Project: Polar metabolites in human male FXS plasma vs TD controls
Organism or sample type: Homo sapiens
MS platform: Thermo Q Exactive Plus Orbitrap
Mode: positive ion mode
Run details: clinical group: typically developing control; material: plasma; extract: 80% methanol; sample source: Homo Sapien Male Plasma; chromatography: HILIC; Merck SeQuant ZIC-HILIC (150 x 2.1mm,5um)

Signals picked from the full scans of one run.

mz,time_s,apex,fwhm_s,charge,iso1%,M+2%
139.050,550,9.4e4,85,-,-,-
863.492,550,8.0e4,10,-,-,-
180.087,550,6.8e4,59,-,-,-
209.092,550,4.7e4,13,-,-,-
271.023,552,1.6e5,13,-,-,-
255.046,552,1.0e5,19,-,-,-
192.050,552,7.5e4,14,-,-,-
146.045,552,6.0e4,9,-,-,-
143.081,553,1.9e5,118,-,-,-
223.165,553,1.3e5,110,-,-,-
124.041,553,1.1e5,14,-,-,-
965.550,553,1.1e5,10,-,-,-
73.077,553,9.8e4,58,-,-,-
161.128,553,9.7e4,68,-,-,-
105.106,553,8.7e4,22,-,-,-
909.310,553,8.6e4,19,-,-,-
161.165,553,7.0e4,68,-,-,-
191.081,553,6.8e4,51,-,-,-
140.126,553,6.6e4,52,-,-,-
863.645,553,6.5e4,16,-,-,-
130.123,553,6.4e4,26,-,-,-
138.066,553,6.1e4,61,-,-,-
130.097,553,5.6e4,9,-,-,-
159.091,553,5.1e4,13,-,-,-
118.091,555,1.0e5,56,-,-,-
198.123,555,7.8e4,69,-,-,-
94.065,555,6.7e4,20,-,-,-
120.091,555,6.4e4,49,-,-,-
135.092,555,4.7e4,12,-,-,-
280.186,556,3.6e5,87,-,-,-
110.071,556,3.2e5,60,-,-,-
119.118,556,1.0e5,79,-,-,-
99.056,556,8.6e4,78,-,-,-
358.218,556,8.6e4,35,-,-,-
870.148,556,8.3e4,10,-,-,-
166.134,556,6.5e4,51,-,-,-
89.071,556,6.3e4,62,-,-,-
103.123,556,5.1e4,25,-,-,-
169.133,556,4.8e4,19,-,-,-
285.021,557,1.7e5,12,-,-,-
